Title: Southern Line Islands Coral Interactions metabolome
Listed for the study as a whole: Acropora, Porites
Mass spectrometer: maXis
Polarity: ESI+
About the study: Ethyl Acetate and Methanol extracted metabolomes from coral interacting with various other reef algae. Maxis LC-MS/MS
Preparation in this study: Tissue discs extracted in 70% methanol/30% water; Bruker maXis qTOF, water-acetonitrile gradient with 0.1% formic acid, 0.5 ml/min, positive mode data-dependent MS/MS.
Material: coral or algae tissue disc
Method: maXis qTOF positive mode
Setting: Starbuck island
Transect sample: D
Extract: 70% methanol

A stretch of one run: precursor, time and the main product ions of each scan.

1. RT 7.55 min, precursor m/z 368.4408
123.0355 (684), 123.0845 (493), 137.0951 (712), 142.9759 (479), 156.1732 (534), 167.1084 (753), 169.0850 (739), 177.0893 (561), 183.0719 (684), 183.1077 (671), 191.1767 (561), 195.1183 (520), 197.0777 (534), 198.9851 (547), 205.0444 (616), 209.1143 (507), 225.0914 (561), 238.1486 (588), 239.1324 (479), 255.0297 (534), 256.3034 (643), 256.3134 (999), 277.2073 (493), 309.1027 (561), 315.2037 (507), 320.1524 (547), 325.1934 (602), 355.2118 (616)

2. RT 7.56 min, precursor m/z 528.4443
110.9834 (174), 125.1021 (170), 133.0977 (156), 155.0163 (177), 162.1162 (156), 195.1128 (191), 199.0356 (166), 217.0777 (156), 222.1301 (177), 223.1755 (156), 236.1475 (999), 237.1512 (301), 238.1532 (213), 240.1585 (156), 279.1560 (156), 287.3087 (220), 302.2130 (159), 311.9822 (198), 353.1965 (159), 411.2178 (166), 411.2743 (166), 415.1774 (181), 449.1965 (156), 469.1940 (213), 510.4213 (227), 511.4013 (170), 525.3477 (259), 526.3747 (159)

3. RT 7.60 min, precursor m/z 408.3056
108.0862 (330), 113.0184 (300), 133.0979 (315), 135.1216 (391), 136.1113 (323), 147.1182 (338), 159.0658 (714), 159.1198 (436), 160.0703 (668), 163.1139 (345), 208.0884 (300), 213.1054 (315), 217.1162 (338), 224.0837 (300), 236.1628 (300), 241.1507 (661), 242.1499 (391), 253.1076 (353), 277.1313 (376), 290.1942 (368), 292.0721 (345), 296.1939 (684), 326.2096 (999), 327.2198 (556), 348.2583 (330), 374.1158 (330), 378.2812 (330), 405.2934 (376)

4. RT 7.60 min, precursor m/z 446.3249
136.0765 (600), 203.1425 (452), 207.0589 (442), 226.9470 (600), 237.1196 (442), 263.0770 (473), 269.7071 (463), 277.1548 (515), 279.1132 (484), 291.1600 (631), 291.2343 (452), 298.1135 (494), 319.2170 (494), 324.1841 (578), 326.8291 (442), 333.1744 (463), 347.2249 (694), 389.2372 (452), 391.1991 (505), 430.2906 (505), 430.7985 (494), 437.3081 (526), 437.8091 (452), 443.3292 (999), 444.2418 (515), 444.3129 (684), 444.3418 (631), 444.4138 (547)

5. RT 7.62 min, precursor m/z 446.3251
140.0450 (362), 177.1054 (362), 236.1467 (999), 266.1917 (431), 273.1270 (457), 279.1630 (370), 294.1882 (379), 313.1791 (405), 327.1745 (525), 328.1870 (431), 329.1648 (500), 331.1792 (448), 333.2688 (422), 337.1389 (379), 347.2376 (483), 348.2285 (465), 362.8567 (405), 363.8317 (439), 376.3166 (439), 400.2379 (431), 430.2829 (413), 431.2537 (439), 431.8036 (439), 437.3218 (379), 443.3260 (586), 444.3001 (879), 444.3391 (560), 444.3857 (422)

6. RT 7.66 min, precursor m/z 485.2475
109.1055 (604), 111.0451 (518), 139.1490 (542), 167.0288 (629), 182.1039 (542), 183.0640 (641), 185.1299 (617), 213.1634 (592), 219.2299 (592), 225.0768 (666), 248.1323 (666), 285.1506 (518), 308.1345 (555), 331.0415 (592), 334.6727 (542), 344.1807 (629), 347.1949 (999), 350.8630 (530), 355.3060 (579), 383.1431 (555), 384.2191 (641), 395.2324 (579), 397.2570 (542), 402.3509 (567), 423.7188 (555), 425.1868 (617), 435.2888 (555), 482.3185 (913)

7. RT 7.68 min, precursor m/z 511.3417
106.0473 (711), 143.0856 (670), 151.1161 (725), 165.1614 (602), 184.0672 (616), 191.2237 (588), 194.1329 (766), 197.0807 (656), 213.0849 (616), 227.1178 (835), 267.1211 (630), 268.9949 (752), 279.1297 (999), 309.1520 (602), 323.2156 (752), 326.9261 (684), 359.2109 (602), 385.6992 (602), 387.1977 (670), 398.2295 (630), 455.2070 (656), 465.2882 (656), 478.1700 (656), 483.2670 (616), 495.3166 (630), 496.3182 (698), 508.3426 (848), 509.3232 (766)

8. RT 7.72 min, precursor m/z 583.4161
147.0822 (373), 157.1029 (382), 186.1223 (677), 219.1007 (382), 256.9540 (382), 281.2225 (373), 286.3045 (478), 296.1139 (417), 297.1594 (391), 302.2069 (747), 307.0635 (373), 307.2624 (382), 338.2989 (373), 367.2725 (382), 370.8744 (400), 376.7002 (391), 384.9967 (382), 454.7750 (426), 455.1019 (434), 471.2371 (486), 475.8237 (400), 482.2491 (452), 496.5765 (391), 521.3109 (478), 536.7655 (382), 565.3809 (617), 580.3560 (486), 581.3671 (999)

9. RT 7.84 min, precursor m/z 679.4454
123.0451 (461), 146.0171 (384), 183.1209 (404), 253.0730 (442), 263.1289 (413), 268.1207 (413), 280.1752 (442), 313.0985 (423), 333.1857 (365), 349.2697 (375), 351.1320 (394), 353.1975 (365), 354.0246 (365), 365.8927 (404), 423.2034 (365), 445.3672 (442), 478.2926 (586), 497.1795 (452), 562.4218 (384), 563.8907 (384), 564.3729 (509), 571.3354 (567), 572.9303 (375), 651.3600 (413), 675.3292 (615), 677.1924 (432), 677.4196 (999), 677.5054 (452)

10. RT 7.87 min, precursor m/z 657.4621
109.1046 (367), 131.0782 (367), 135.1194 (529), 151.1016 (410), 181.0984 (470), 237.0018 (376), 265.0955 (359), 267.1260 (999), 291.1989 (376), 304.1510 (359), 323.1853 (580), 334.2874 (538), 339.1631 (367), 347.1826 (401), 349.2683 (410), 362.2280 (452), 374.3040 (819), 392.2867 (427), 401.1148 (444), 403.2462 (401), 415.1658 (461), 489.2523 (367), 491.9388 (401), 514.3447 (384), 517.3010 (359), 525.7826 (384), 527.3080 (529), 655.3543 (444)

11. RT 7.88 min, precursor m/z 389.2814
74.0196 (279), 107.0869 (999), 121.1032 (333), 123.0428 (317), 141.0549 (349), 164.0226 (302), 164.1017 (302), 184.0942 (317), 184.1131 (356), 195.0714 (341), 197.1227 (317), 197.9983 (294), 201.1672 (317), 203.0971 (279), 207.1448 (294), 221.0993 (333), 231.0885 (302), 239.1174 (310), 246.1009 (403), 254.0901 (349), 265.0142 (279), 269.2267 (341), 271.0652 (403), 346.2295 (302), 361.1223 (286), 373.2924 (294), 379.2844 (310), 387.2161 (426)

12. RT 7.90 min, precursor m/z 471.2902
109.0980 (192), 122.0686 (233), 131.0846 (201), 132.9897 (201), 137.1299 (219), 147.1149 (201), 154.1204 (192), 156.8529 (260), 157.1048 (205), 175.1451 (196), 185.1301 (210), 193.0829 (192), 209.1198 (205), 219.1616 (201), 235.1326 (251), 256.2770 (228), 292.1292 (224), 299.0826 (205), 322.2888 (219), 363.1803 (233), 363.2502 (201), 365.1912 (274), 368.9702 (205), 388.7768 (196), 411.2479 (999), 412.2541 (292), 413.2485 (315), 415.3001 (287)

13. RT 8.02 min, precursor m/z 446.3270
105.9101 (322), 127.1095 (302), 162.1140 (342), 189.1707 (302), 201.0883 (261), 221.2593 (275), 225.0471 (302), 231.0765 (288), 236.1547 (436), 273.1173 (322), 277.2908 (308), 284.3046 (329), 291.2293 (295), 294.1805 (268), 306.1849 (369), 326.2178 (268), 335.2196 (657), 336.2296 (268), 363.2096 (275), 376.3120 (275), 389.2834 (322), 390.2353 (288), 394.3035 (288), 410.2466 (268), 437.3014 (329), 437.8043 (999), 438.2967 (577), 444.3174 (436)

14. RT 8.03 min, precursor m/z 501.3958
121.0989 (406), 147.1197 (416), 157.1011 (427), 158.9681 (541), 164.9187 (468), 187.1204 (552), 199.0978 (604), 203.1171 (468), 211.0938 (458), 218.1175 (416), 234.1424 (458), 236.1323 (999), 253.1774 (479), 273.0844 (437), 294.1918 (541), 310.7993 (666), 310.9923 (552), 317.2040 (614), 337.7861 (614), 345.2157 (416), 363.1451 (447), 368.1956 (406), 415.2839 (427), 444.1580 (427), 444.3174 (760), 459.3231 (447), 461.2574 (416), 462.1256 (468)

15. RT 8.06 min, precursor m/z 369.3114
108.0841 (740), 115.0033 (759), 123.1201 (870), 133.1048 (740), 136.1137 (943), 137.0930 (740), 148.1290 (740), 168.1007 (999), 173.1285 (740), 181.0849 (814), 194.1913 (777), 197.0502 (795), 198.0237 (832), 219.1682 (870), 231.1643 (925), 235.0234 (721), 263.1384 (851), 281.1821 (999), 282.1474 (740), 287.1440 (684), 305.1340 (832), 311.1432 (832), 320.2314 (703), 321.1617 (703), 323.1694 (740), 333.1637 (906), 339.2912 (721), 350.2932 (832)

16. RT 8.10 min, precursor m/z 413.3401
97.0617 (835), 108.0881 (708), 119.0824 (872), 121.0965 (980), 123.1177 (890), 139.0691 (708), 149.1261 (672), 152.0766 (672), 169.1058 (962), 171.0629 (654), 181.0846 (763), 185.1217 (908), 218.1201 (636), 238.9141 (690), 275.0775 (908), 283.9988 (654), 289.2553 (763), 292.8955 (672), 300.1096 (999), 307.1393 (763), 342.2336 (745), 347.3336 (835), 350.3708 (817), 353.2902 (763), 356.4322 (726), 365.1004 (708), 383.2091 (654), 411.3431 (708)

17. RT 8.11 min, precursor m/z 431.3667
112.0870 (651), 115.9549 (606), 121.0912 (741), 125.0978 (636), 125.1222 (621), 129.0690 (711), 132.9852 (726), 133.0977 (606), 137.1021 (621), 156.0142 (681), 164.9170 (681), 185.1298 (606), 186.0870 (681), 194.9961 (606), 205.0359 (757), 214.9103 (621), 249.1364 (651), 255.0616 (606), 284.1430 (636), 303.1688 (666), 322.2464 (696), 335.1711 (621), 337.0872 (636), 349.1722 (681), 361.1938 (711), 374.2270 (606), 429.2762 (999), 429.3033 (787)

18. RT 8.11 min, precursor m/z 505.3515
117.0548 (592), 133.9879 (488), 197.0775 (628), 209.0424 (523), 247.1444 (511), 247.1686 (535), 255.0807 (511), 268.1042 (523), 279.0530 (511), 291.1133 (500), 299.2069 (511), 317.1822 (651), 343.2580 (546), 349.0867 (511), 361.3187 (721), 391.7853 (709), 403.2614 (523), 415.3897 (570), 416.8351 (581), 428.3237 (488), 439.2006 (511), 444.3111 (999), 467.1573 (523), 479.1712 (546), 487.8355 (488), 502.4200 (558), 503.3007 (965), 503.3502 (953)

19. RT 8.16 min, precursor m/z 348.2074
108.0323 (251), 133.0978 (240), 135.1169 (228), 146.8333 (292), 150.0609 (251), 151.0818 (234), 165.0846 (245), 167.1059 (240), 190.9898 (240), 197.0974 (304), 219.1710 (999), 220.1749 (415), 228.1027 (257), 233.9503 (234), 235.1604 (269), 237.1485 (240), 259.1210 (257), 275.1998 (240), 280.1981 (298), 292.0379 (269), 293.2138 (263), 317.1469 (269), 318.1402 (251), 320.1918 (310), 324.1573 (234), 335.1530 (327), 345.1081 (251), 346.2737 (245)

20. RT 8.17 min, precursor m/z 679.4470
93.0720 (518), 97.0636 (506), 107.0888 (614), 141.0901 (698), 147.0913 (494), 163.0704 (506), 171.0837 (578), 184.0714 (999), 223.0922 (566), 244.1445 (506), 255.1028 (530), 279.1293 (602), 286.1864 (530), 308.1132 (542), 325.2736 (578), 329.2076 (494), 335.2224 (566), 363.0723 (506), 376.3161 (650), 390.3052 (518), 403.3091 (566), 505.3104 (506), 559.6011 (674), 566.0796 (602), 651.3481 (771), 676.4365 (566), 676.5226 (518), 677.4155 (819)

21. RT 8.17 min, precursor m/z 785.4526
135.1214 (531), 168.1044 (549), 257.1541 (405), 318.2534 (459), 327.2245 (441), 346.1549 (450), 368.2101 (387), 371.1913 (468), 378.3231 (414), 403.2889 (612), 403.2989 (531), 403.3109 (630), 403.3651 (504), 404.3168 (666), 421.2310 (450), 426.5129 (459), 431.2923 (594), 481.2426 (405), 553.2423 (387), 584.0153 (459), 634.3364 (387), 643.3572 (441), 663.3633 (531), 665.3749 (774), 666.3820 (999), 725.4078 (657), 726.4055 (378), 782.4892 (468)

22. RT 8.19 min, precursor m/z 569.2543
95.0815 (512), 121.1030 (549), 185.1323 (624), 191.1848 (524), 205.1155 (624), 207.1157 (862), 249.1016 (512), 257.0423 (524), 279.1658 (649), 280.1510 (587), 286.3075 (574), 290.1664 (737), 319.2198 (500), 320.1379 (537), 321.1786 (612), 366.2266 (537), 399.2859 (524), 430.2945 (549), 441.0917 (624), 458.2262 (599), 471.2698 (562), 475.2229 (524), 501.4252 (537), 538.1015 (512), 552.4662 (662), 567.2969 (662), 567.3976 (724), 567.4874 (999)

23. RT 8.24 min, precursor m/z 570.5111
104.9942 (347), 111.0422 (377), 123.0426 (347), 151.1086 (347), 154.0860 (355), 211.0889 (340), 235.1145 (319), 241.1002 (347), 242.2481 (333), 261.1240 (340), 269.1154 (362), 292.9159 (326), 307.2579 (326), 333.1885 (333), 359.2861 (369), 367.2294 (326), 372.9344 (340), 388.2791 (326), 393.8602 (340), 415.7508 (333), 452.4210 (478), 507.3398 (608), 508.7929 (463), 530.3551 (340), 538.4621 (999), 552.4749 (659), 567.3430 (391), 567.4089 (492)

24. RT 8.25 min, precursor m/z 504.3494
70.0518 (375), 107.0477 (383), 133.0633 (366), 159.1171 (516), 208.1312 (366), 218.0730 (449), 236.1349 (391), 249.1866 (383), 250.1143 (424), 252.1203 (408), 262.1832 (383), 308.1517 (391), 317.1538 (391), 332.1757 (449), 335.1897 (408), 338.8618 (408), 340.1711 (500), 373.0728 (416), 388.2414 (491), 437.2631 (383), 442.2979 (391), 444.2994 (999), 450.0407 (391), 489.3499 (566), 497.4802 (383), 502.2326 (466), 502.3458 (549), 502.3909 (408)

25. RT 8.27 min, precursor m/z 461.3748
107.0849 (619), 121.0923 (591), 125.0934 (577), 135.0020 (675), 139.0880 (704), 150.0245 (689), 155.0860 (647), 181.0955 (605), 193.0889 (633), 209.0858 (577), 221.1082 (661), 224.9127 (591), 237.1119 (816), 275.1768 (633), 279.1996 (605), 286.0926 (591), 297.9829 (591), 305.1749 (591), 307.1955 (619), 310.1994 (605), 335.2411 (591), 349.1577 (619), 359.3355 (619), 379.2612 (591), 415.3537 (816), 443.3510 (999), 459.2976 (858), 459.3358 (900)

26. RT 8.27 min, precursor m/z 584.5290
135.1170 (403), 151.9148 (395), 175.1119 (350), 192.1855 (365), 195.0908 (320), 200.0931 (336), 212.1447 (388), 244.2040 (373), 249.1147 (336), 255.1191 (403), 260.1507 (477), 285.0533 (328), 299.2864 (343), 311.0869 (343), 335.1994 (358), 363.2435 (328), 382.2321 (462), 406.3132 (350), 422.2519 (373), 426.2341 (328), 429.2844 (365), 444.2962 (365), 452.4215 (328), 475.4235 (328), 480.4666 (328), 487.3053 (328), 499.2536 (350), 556.4733 (999)

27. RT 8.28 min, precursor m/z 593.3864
109.1004 (714), 113.0585 (657), 121.1032 (699), 143.0843 (714), 157.0991 (728), 167.1395 (614), 179.0976 (771), 191.1027 (799), 223.1056 (714), 235.1327 (728), 236.1291 (742), 237.1671 (685), 277.2078 (628), 283.1679 (642), 286.3182 (742), 291.1578 (699), 295.1722 (628), 306.1742 (728), 314.2791 (628), 322.8902 (642), 334.1524 (628), 454.2692 (628), 463.3669 (628), 507.3265 (685), 527.3623 (757), 548.2986 (628), 553.9850 (999), 591.3687 (685)

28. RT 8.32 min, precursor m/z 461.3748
65.0695 (612), 111.0024 (587), 123.0913 (537), 135.1169 (500), 177.0947 (587), 181.0498 (862), 193.0804 (699), 195.1463 (637), 219.1384 (799), 247.2082 (500), 261.1208 (512), 262.0705 (549), 271.1732 (500), 279.2160 (500), 320.2310 (524), 331.2079 (999), 347.2188 (762), 349.1463 (500), 351.1714 (787), 369.1658 (549), 375.2520 (562), 388.2033 (537), 401.3054 (974), 423.1739 (662), 443.3689 (512), 445.2781 (549), 458.4228 (512), 459.3469 (799)

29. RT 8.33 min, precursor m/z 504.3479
139.0058 (505), 182.9671 (464), 183.0856 (464), 190.1206 (454), 208.1273 (474), 211.0329 (444), 216.1085 (464), 223.2025 (454), 235.1239 (474), 236.1249 (969), 252.1229 (989), 261.1435 (535), 288.2004 (474), 305.0955 (474), 330.1694 (999), 332.1823 (454), 333.1904 (474), 350.7028 (474), 392.2079 (727), 444.3112 (717), 458.2612 (464), 459.4208 (454), 474.2827 (454), 501.3620 (565), 501.3914 (818), 502.2465 (454), 502.3463 (565), 502.3940 (636)

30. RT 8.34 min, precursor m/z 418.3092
107.0931 (494), 119.0987 (474), 127.0331 (381), 133.0611 (412), 143.1094 (484), 144.0849 (422), 147.1133 (391), 151.1088 (391), 157.0278 (412), 167.1034 (391), 190.9816 (494), 207.1333 (494), 227.0969 (484), 249.7622 (484), 259.1147 (402), 263.1576 (391), 297.2274 (412), 307.1571 (484), 313.2032 (999), 314.2190 (515), 320.0103 (484), 325.1938 (391), 351.2285 (422), 376.1550 (556), 401.2179 (443), 401.2898 (391), 416.2424 (412), 416.3501 (381)

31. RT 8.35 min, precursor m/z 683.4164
173.1022 (457), 184.0807 (508), 237.1670 (432), 285.1574 (364), 286.8370 (390), 298.2165 (381), 300.1375 (440), 301.2093 (525), 327.1421 (406), 345.1690 (576), 348.2545 (390), 359.1997 (423), 400.2099 (398), 411.2345 (364), 427.2784 (373), 427.3195 (669), 446.3332 (398), 446.3752 (432), 447.2882 (373), 453.1922 (373), 490.2578 (381), 524.3926 (381), 525.6998 (406), 538.3538 (373), 557.3818 (364), 622.3475 (398), 680.4323 (635), 681.4362 (999)

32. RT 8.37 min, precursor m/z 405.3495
108.0467 (387), 133.0977 (395), 135.0335 (532), 136.0700 (781), 150.0852 (370), 164.1076 (902), 165.0860 (362), 171.1228 (419), 176.1134 (387), 177.0843 (362), 177.1158 (451), 192.1303 (620), 193.0803 (660), 193.1163 (370), 197.1225 (379), 221.1750 (644), 222.1243 (403), 225.1274 (395), 236.9829 (379), 238.3023 (395), 250.1797 (999), 251.1573 (387), 266.1751 (862), 293.1272 (491), 329.2584 (387), 336.3312 (387), 403.2393 (435), 403.3175 (556)

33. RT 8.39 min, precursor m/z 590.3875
123.0380 (456), 147.1157 (446), 158.9667 (437), 169.0827 (485), 171.8137 (621), 175.1376 (495), 196.1041 (427), 209.0628 (466), 238.1274 (475), 242.1245 (417), 256.1310 (504), 256.2903 (437), 258.2857 (446), 277.1786 (495), 290.2016 (437), 295.1927 (572), 313.2022 (582), 320.1635 (437), 361.2737 (427), 377.3372 (427), 421.2257 (427), 430.3078 (427), 528.3516 (475), 558.3268 (485), 587.4028 (708), 588.3547 (999), 588.4732 (456), 588.5203 (951)

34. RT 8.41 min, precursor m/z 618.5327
111.0465 (254), 145.1021 (277), 179.0656 (271), 189.0447 (282), 192.1386 (254), 205.0789 (254), 209.1462 (288), 221.1741 (271), 226.9470 (322), 235.1315 (519), 237.1670 (282), 279.2262 (260), 289.1202 (254), 362.1859 (260), 366.2312 (260), 393.1776 (282), 416.3155 (282), 417.3924 (265), 438.3484 (818), 501.3326 (271), 559.2913 (260), 560.3650 (683), 573.5073 (367), 575.5050 (333), 586.4876 (999), 587.5395 (305), 588.5247 (339), 616.5075 (435)

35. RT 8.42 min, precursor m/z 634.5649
105.0678 (407), 177.1743 (442), 221.1724 (893), 226.9470 (424), 249.1099 (628), 250.1799 (681), 251.0919 (424), 252.9398 (495), 279.1098 (416), 295.1913 (742), 313.2032 (424), 331.2147 (469), 332.2087 (592), 334.1669 (424), 336.2148 (451), 393.2802 (460), 403.3137 (530), 406.8509 (424), 524.5049 (530), 552.3513 (424), 570.4891 (999), 600.4941 (451), 602.5150 (919), 603.5168 (521), 616.5284 (654), 631.4257 (433), 632.4119 (592), 632.4955 (557)

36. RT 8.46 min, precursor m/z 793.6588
108.0447 (61), 122.0571 (137), 137.0813 (73), 138.0500 (56), 179.1329 (53), 206.1485 (81), 220.1331 (53), 220.1664 (107), 221.1741 (716), 222.1794 (164), 223.1781 (72), 236.1615 (314), 248.1597 (68), 249.2088 (76), 250.1767 (999), 251.1824 (273), 266.1745 (426), 267.1781 (103), 278.2160 (65), 362.3083 (295), 363.3069 (60), 405.3022 (103), 406.2943 (216), 407.2924 (98), 408.3061 (265), 409.3114 (96), 516.3862 (56), 746.5617 (65)

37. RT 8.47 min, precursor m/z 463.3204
109.0629 (999), 109.0982 (590), 123.0790 (758), 124.1158 (542), 142.0186 (650), 175.1059 (626), 178.1133 (650), 180.1058 (566), 181.0847 (614), 191.1031 (626), 193.0832 (602), 200.1550 (602), 229.1109 (711), 250.1479 (614), 251.1638 (614), 273.1105 (698), 278.1386 (662), 289.1743 (626), 291.2188 (602), 349.2022 (542), 349.2431 (614), 351.1759 (626), 372.1855 (590), 374.3505 (806), 411.3474 (638), 443.3494 (650), 444.3479 (626), 461.3668 (711)

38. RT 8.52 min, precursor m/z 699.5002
133.1049 (396), 166.0961 (471), 205.7781 (547), 209.1436 (405), 210.1119 (500), 215.1385 (452), 218.1059 (481), 222.1663 (405), 227.1902 (424), 235.1578 (509), 240.7641 (405), 255.1671 (452), 273.1997 (763), 289.1410 (424), 319.2031 (481), 334.1778 (641), 345.2418 (462), 371.2422 (405), 375.2566 (556), 379.2849 (433), 427.2173 (565), 474.2487 (414), 517.7765 (405), 573.2114 (565), 666.9369 (405), 685.7238 (433), 697.3972 (999), 697.4798 (905)

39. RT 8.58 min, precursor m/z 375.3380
101.9856 (566), 114.1106 (507), 123.0759 (507), 129.0985 (999), 142.0020 (611), 157.1076 (641), 165.1256 (402), 191.1109 (194), 195.1158 (671), 204.0228 (626), 233.1230 (328), 251.1134 (343), 253.1107 (417), 263.0995 (388), 305.1337 (731), 307.1501 (447), 313.1967 (507), 319.1102 (328), 322.0430 (537), 325.2441 (596), 358.2986 (611), 373.2038 (432), 373.2961 (462)

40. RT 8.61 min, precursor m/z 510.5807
122.0735 (537), 123.0783 (483), 123.1202 (548), 125.0958 (472), 143.1025 (483), 149.0900 (451), 156.0892 (505), 172.1193 (440), 193.9973 (472), 207.1766 (505), 211.0622 (516), 216.0971 (440), 240.9113 (472), 247.2463 (472), 249.0836 (472), 254.2877 (870), 266.2375 (516), 268.3070 (472), 277.1485 (472), 357.8586 (483), 419.3186 (505), 433.2696 (526), 456.2956 (505), 467.3262 (505), 491.4227 (494), 492.5495 (967), 507.2986 (462), 507.3362 (999)

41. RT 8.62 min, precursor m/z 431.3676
109.1032 (878), 113.0947 (513), 123.1158 (540), 133.1073 (837), 138.9826 (567), 155.1060 (621), 158.9603 (810), 164.9214 (594), 226.8904 (553), 237.1122 (526), 243.1728 (621), 260.1767 (648), 261.1311 (675), 267.1346 (621), 275.0584 (662), 299.0734 (567), 302.2069 (594), 319.1783 (594), 319.2103 (729), 333.0005 (513), 334.2200 (594), 347.2084 (513), 365.2345 (553), 400.2464 (702), 424.5066 (783), 429.2306 (608), 429.2599 (999), 429.3348 (999)

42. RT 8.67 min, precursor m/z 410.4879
121.1009 (718), 123.0870 (983), 123.1135 (640), 137.1280 (656), 157.0254 (999), 177.0870 (703), 177.1294 (624), 184.1187 (749), 186.2235 (749), 187.1885 (889), 193.0819 (593), 197.0195 (609), 200.1524 (609), 207.1335 (609), 237.1102 (687), 241.1934 (733), 245.7961 (703), 253.1046 (780), 255.0811 (609), 255.1638 (796), 283.1647 (749), 290.2078 (577), 292.3172 (624), 312.2255 (593), 321.2199 (749), 339.2106 (733), 342.0428 (577), 353.1524 (640)

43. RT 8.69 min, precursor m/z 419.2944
66.0494 (644), 105.0781 (591), 123.1169 (559), 125.0557 (419), 127.0377 (462), 133.0727 (494), 134.0365 (473), 151.1628 (462), 158.9643 (419), 162.1039 (462), 193.0848 (462), 247.0959 (473), 249.1117 (516), 254.1411 (569), 280.1551 (494), 290.2011 (537), 293.1419 (440), 299.6725 (634), 302.1756 (612), 303.0828 (430), 331.2194 (473), 345.2232 (430), 347.1785 (483), 360.2585 (505), 361.2513 (430), 367.4247 (483), 376.1669 (462), 417.2567 (999)

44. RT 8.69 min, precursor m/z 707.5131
167.0727 (487), 208.1029 (382), 213.1665 (391), 226.9442 (382), 259.1182 (400), 278.1134 (382), 281.0720 (426), 291.2973 (426), 346.1606 (599), 346.2742 (417), 350.2746 (382), 351.2177 (548), 366.1858 (417), 382.1780 (400), 406.1731 (487), 421.2157 (400), 471.1977 (469), 518.8094 (860), 520.3701 (400), 582.4689 (434), 645.3847 (521), 647.4037 (591), 689.4865 (626), 691.4930 (999), 692.4927 (747), 704.4505 (660), 705.4319 (643), 705.5060 (417)

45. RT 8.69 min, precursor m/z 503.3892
149.0583 (429), 150.1367 (409), 153.0529 (450), 191.0753 (549), 233.1841 (460), 273.0746 (419), 289.2153 (470), 292.2275 (419), 301.2088 (480), 304.7205 (619), 310.3293 (509), 319.2278 (470), 321.2295 (460), 333.2814 (429), 336.7846 (490), 365.2457 (529), 389.2845 (549), 403.2821 (429), 438.7927 (490), 444.3784 (419), 446.3630 (599), 485.4077 (709), 496.4828 (439), 501.3347 (709), 501.3540 (779), 501.3877 (999), 501.4641 (419), 501.5559 (460)

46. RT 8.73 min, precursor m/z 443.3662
109.0983 (271), 111.0382 (218), 116.0859 (239), 128.9585 (213), 152.1505 (250), 166.1683 (244), 170.1663 (255), 203.1908 (271), 224.9337 (213), 243.0547 (244), 245.1069 (213), 261.1888 (213), 263.1288 (239), 267.0075 (229), 273.3114 (298), 305.2140 (409), 307.1573 (234), 318.2187 (244), 353.2272 (223), 361.1755 (213), 367.2987 (218), 383.1825 (213), 387.0179 (218), 387.2412 (255), 387.2999 (207), 401.1704 (229), 441.3564 (999), 441.7913 (213)

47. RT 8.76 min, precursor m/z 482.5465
63.8886 (644), 109.0672 (591), 109.1046 (513), 121.1012 (605), 135.0037 (749), 149.0583 (578), 163.1191 (565), 164.0865 (539), 175.1483 (526), 179.1064 (763), 185.1491 (513), 226.2509 (539), 233.1902 (578), 242.2796 (605), 254.2904 (513), 255.2815 (710), 258.2789 (999), 269.1062 (526), 293.1652 (578), 303.2318 (500), 369.2659 (657), 444.3637 (539), 464.5092 (802), 479.2810 (894), 480.2617 (552), 480.2735 (526), 480.3928 (539), 480.5117 (947)

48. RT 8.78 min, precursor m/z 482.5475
109.0992 (403), 117.0724 (368), 119.0859 (377), 121.0991 (421), 127.0783 (421), 151.1091 (368), 178.1669 (447), 179.1024 (456), 179.1422 (412), 196.1100 (500), 223.2030 (403), 227.2444 (377), 237.1161 (464), 239.0379 (552), 254.2846 (999), 258.2719 (570), 273.1013 (482), 282.3132 (394), 305.2074 (368), 382.2913 (403), 385.2077 (394), 397.2697 (377), 411.1426 (421), 417.1778 (377), 464.5133 (517), 479.2872 (517), 480.2749 (745), 480.5504 (622)

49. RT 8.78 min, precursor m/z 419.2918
111.0824 (512), 113.0566 (666), 135.0825 (474), 136.0744 (486), 137.0979 (615), 151.1483 (589), 157.1029 (538), 189.1217 (525), 191.1088 (486), 192.1887 (704), 206.1638 (589), 207.0908 (538), 237.1461 (653), 249.0995 (576), 275.1047 (512), 282.1812 (627), 289.2292 (576), 293.1383 (576), 306.1331 (551), 311.1647 (538), 314.2197 (755), 329.1655 (589), 361.2290 (486), 374.2766 (538), 375.2492 (551), 411.2677 (538), 417.1574 (615), 417.3391 (999)

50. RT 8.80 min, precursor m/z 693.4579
115.0547 (250), 137.0606 (224), 137.1351 (260), 138.0667 (275), 184.0730 (240), 186.1255 (265), 193.1113 (280), 223.0513 (219), 275.1146 (229), 285.2924 (229), 286.3153 (224), 323.2628 (265), 351.2180 (260), 358.3070 (301), 364.1551 (240), 405.2514 (285), 410.4849 (229), 535.1389 (229), 559.6124 (250), 622.4996 (265), 627.3794 (240), 631.3052 (224), 633.4133 (999), 634.4130 (800), 639.3370 (224), 677.7523 (296), 691.4058 (566), 691.4875 (382)

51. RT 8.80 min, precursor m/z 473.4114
110.1153 (439), 116.0576 (439), 139.1070 (450), 148.1219 (439), 153.0333 (702), 165.1694 (461), 176.0742 (516), 188.1239 (527), 240.2333 (516), 286.0560 (560), 301.1837 (439), 303.1246 (483), 305.0942 (702), 345.3456 (505), 361.1550 (999), 397.1705 (472), 401.2227 (659), 411.4896 (549), 415.1800 (439), 423.9901 (472), 453.2948 (439), 453.3626 (538), 457.3677 (450), 466.9349 (527), 471.2851 (450), 471.3177 (670), 471.3889 (538), 471.4531 (593)
